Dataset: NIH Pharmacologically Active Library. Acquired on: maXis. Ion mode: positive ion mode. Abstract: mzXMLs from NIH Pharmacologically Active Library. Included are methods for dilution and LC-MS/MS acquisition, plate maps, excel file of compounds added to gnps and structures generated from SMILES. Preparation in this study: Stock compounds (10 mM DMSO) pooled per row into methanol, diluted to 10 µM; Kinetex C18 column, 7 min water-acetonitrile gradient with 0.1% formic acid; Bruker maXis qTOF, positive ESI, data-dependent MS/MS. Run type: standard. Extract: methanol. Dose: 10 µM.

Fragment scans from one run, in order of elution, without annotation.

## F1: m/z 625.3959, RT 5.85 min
S, >40%	625.3904
M, 10-40%	156.0776
W, <10%	123.9936, 155.0697, 173.0348, 199.0972, 200.0930, 205.1812, 227.8854, 233.1888, 279.1037, 290.1943, 307.1354, 479.0914, 487.2460, 609.3680, 622.4018, 623.1177

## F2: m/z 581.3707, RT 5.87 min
S, >40%	581.3641
M, 10-40%	230.1113
W, <10%	164.9323, 185.0738, 192.1085, 215.0935, 235.0801, 250.1697, 280.0757, 292.8008, 293.2062, 326.9147, 350.1872, 353.1544, 509.2761, 529.0471, 553.6158, 579.4319

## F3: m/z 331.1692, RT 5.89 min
S, >40%	149.0986, 187.0119, 219.0448
M, 10-40%	63.9837, 90.1224, 91.0535, 120.9718, 121.0638, 127.0180, 128.0624, 135.0587, 157.0816, 167.9856, 180.9570, 188.0232, 220.0408, 233.0920, 266.8624

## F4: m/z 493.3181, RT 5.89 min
S, >40%	493.3140
M, 10-40%	421.1875
W, <10%	103.0158, 127.0374, 142.0654, 153.9938, 169.0604, 185.0846, 198.8313, 228.1834, 263.0881, 263.1204, 281.0461, 283.0282, 289.1414, 419.1721, 451.1523, 485.2106

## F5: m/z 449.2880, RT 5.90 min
S, >40%	449.2878
M, 10-40%	51.0646, 98.0492, 127.0384, 203.9149, 210.1837, 216.0878, 254.1109, 276.9969, 289.0906, 351.1231, 359.2399, 383.1568, 388.1597, 403.1792, 405.7729, 420.1792, 438.1717

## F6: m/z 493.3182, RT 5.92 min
S, >40%	127.0307, 132.0845, 177.0586, 204.0485, 240.9666, 246.0881, 271.9946, 283.2726, 305.0367, 307.1504, 336.8896, 363.7657, 420.1751, 443.1768, 489.0674, 493.3162
M, 10-40%	327.0446, 357.1455

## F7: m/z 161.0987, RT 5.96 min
S, >40%	105.0712, 115.0530, 121.0653, 131.0489, 145.0678, 161.0955
M, 10-40%	79.9534, 101.9960, 103.0519, 115.8778, 117.0711, 118.9422, 127.0485, 128.0607, 141.0659, 143.0894, 144.0601, 159.0782

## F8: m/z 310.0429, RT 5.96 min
S, >40%	214.0417, 215.0485
M, 10-40%	216.0386, 217.0441
W, <10%	180.0849, 181.0585, 187.1506, 201.8678, 207.9445, 209.0941, 214.1462, 215.8768, 215.9850, 260.9904, 293.1705

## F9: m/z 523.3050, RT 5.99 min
S, >40%	192.0468, 193.0511
M, 10-40%	102.0966, 142.8634, 143.8810, 164.0554, 165.0533, 174.0600, 178.0693, 179.0715, 190.0675, 206.0642, 208.0593, 220.0658, 242.1975, 249.1162, 255.2317, 262.8747

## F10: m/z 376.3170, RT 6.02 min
S, >40%	102.0933, 119.1116, 123.1154, 368.3494
M, 10-40%	101.9498, 103.0945, 140.1478, 141.1439, 147.0133, 162.0718, 172.0832, 231.1358, 251.0234, 277.0030, 284.1841, 311.2936, 312.3058, 370.3542

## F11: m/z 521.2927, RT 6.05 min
S, >40%	164.0531, 192.0499
M, 10-40%	95.0124, 122.0357, 127.8709, 131.0935, 152.1173, 161.0852, 167.0040, 178.0702, 193.0562, 207.0695, 237.0677, 249.1017, 264.1283, 317.1616, 457.3575, 519.3165

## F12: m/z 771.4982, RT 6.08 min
S, >40%	108.0843, 118.9662, 132.9803, 177.1723, 184.1757, 257.0346, 279.0275, 300.9796, 325.8612, 371.1591, 407.1407, 463.2589, 477.1900, 524.8394, 532.0866, 682.5339, 686.3588, 741.4431
